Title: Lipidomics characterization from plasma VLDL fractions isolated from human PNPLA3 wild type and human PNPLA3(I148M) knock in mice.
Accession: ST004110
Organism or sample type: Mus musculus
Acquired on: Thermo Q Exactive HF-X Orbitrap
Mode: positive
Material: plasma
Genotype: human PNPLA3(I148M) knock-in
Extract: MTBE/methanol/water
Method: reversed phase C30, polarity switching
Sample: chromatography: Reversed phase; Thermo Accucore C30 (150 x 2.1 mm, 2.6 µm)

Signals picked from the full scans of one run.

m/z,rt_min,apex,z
999.2888,12.28,2.3e5,1
517.2565,12.28,2.2e5,-
420.3320,12.28,2.1e5,-
244.1656,12.28,2.0e5,-
375.3893,12.28,2.0e5,-
244.1404,12.28,1.9e5,-
202.1381,12.28,1.8e5,-
323.1453,12.28,1.8e5,-
327.1775,12.28,1.7e5,-
255.0749,12.28,1.7e5,-
708.6465,12.28,1.7e5,-
611.1849,12.28,1.5e5,-
294.9389,12.28,1.3e5,-
557.5340,12.28,1.3e5,-
337.1598,12.28,1.2e5,-
268.1097,12.30,4.8e5,-
753.7194,12.30,3.7e5,-
266.1728,12.30,2.1e5,-
720.6369,12.30,2.1e5,-
295.2491,12.30,1.8e5,-
265.2022,12.30,1.8e5,-
512.3010,12.30,1.6e5,-
708.5727,12.30,1.5e5,-
367.1707,12.30,1.5e5,-
265.1268,12.30,1.4e5,-
384.3260,12.30,1.3e5,-
240.1083,12.30,1.3e5,-
313.1166,12.30,1.1e5,-
265.0907,12.31,3.4e5,-
281.1219,12.31,2.6e5,-
839.7923,12.31,1.8e5,-
227.1003,12.31,1.6e5,-
749.7247,12.31,1.5e5,-
225.0653,12.31,1.4e5,-
225.1960,12.31,1.3e5,-
263.1866,12.31,1.3e5,-
776.6970,12.31,1.2e5,-
761.6880,12.33,2.7e5,-
310.2351,12.33,2.3e5,-
210.1601,12.33,1.9e5,-
290.2337,12.33,1.9e5,-
832.6294,12.33,1.8e5,-
309.1305,12.33,1.7e5,-
331.0315,12.33,1.6e5,-
323.1825,12.33,1.6e5,-
409.2548,12.33,1.5e5,-
283.2128,12.33,1.4e5,-
365.1927,12.33,1.3e5,-
546.2852,12.33,1.3e5,-
855.7417,12.33,1.2e5,-
346.3331,12.34,2.8e5,-
266.1473,12.34,2.0e5,-
313.1981,12.34,1.8e5,-
567.4920,12.34,1.8e5,-
210.1343,12.34,1.4e5,-
769.6919,12.36,3.7e5,-
339.1387,12.36,3.3e5,-
223.0700,12.36,3.2e5,-
786.5257,12.36,2.4e5,-
786.6831,12.36,2.4e5,-
875.7566,12.36,2.0e5,-
350.2981,12.36,1.9e5,-
785.6884,12.36,1.8e5,-
751.6326,12.36,1.6e5,-
228.1455,12.36,1.6e5,-
265.0034,12.36,1.6e5,-
211.0926,12.36,1.5e5,-
408.3321,12.36,1.4e5,-
755.6777,12.37,3.3e5,-
725.6881,12.37,2.7e5,1
430.3641,12.37,2.2e5,-
283.2244,12.37,2.0e5,-
344.1760,12.37,2.0e5,-
754.7231,12.37,1.9e5,-
291.2535,12.37,1.8e5,-
443.1830,12.37,1.8e5,-
557.4457,12.37,1.7e5,-
269.1971,12.37,1.7e5,-
265.2386,12.37,1.6e5,-
550.5391,12.37,1.4e5,-
245.1608,12.37,1.3e5,-
739.5984,12.39,3.6e5,1
710.6959,12.39,1.9e5,-
551.2408,12.39,1.9e5,-
679.6353,12.39,1.6e5,-
224.9142,12.42,1.2e5,-
309.1673,12.43,1.0e5,-
610.1846,12.45,2.8e5,-
563.5337,12.45,1.1e5,-
267.1929,12.46,1.2e5,-
378.3211,12.46,1.2e5,-
612.1831,12.46,1.2e5,-
595.5233,12.46,1.0e5,-
764.5202,12.47,4.2e5,1
732.5516,12.47,4.0e5,-
239.0801,12.47,1.0e5,-
293.2086,12.47,1.0e5,-
673.5290,12.49,1.0e5,-
405.1255,12.50,1.6e5,-
337.1379,12.50,1.1e5,-
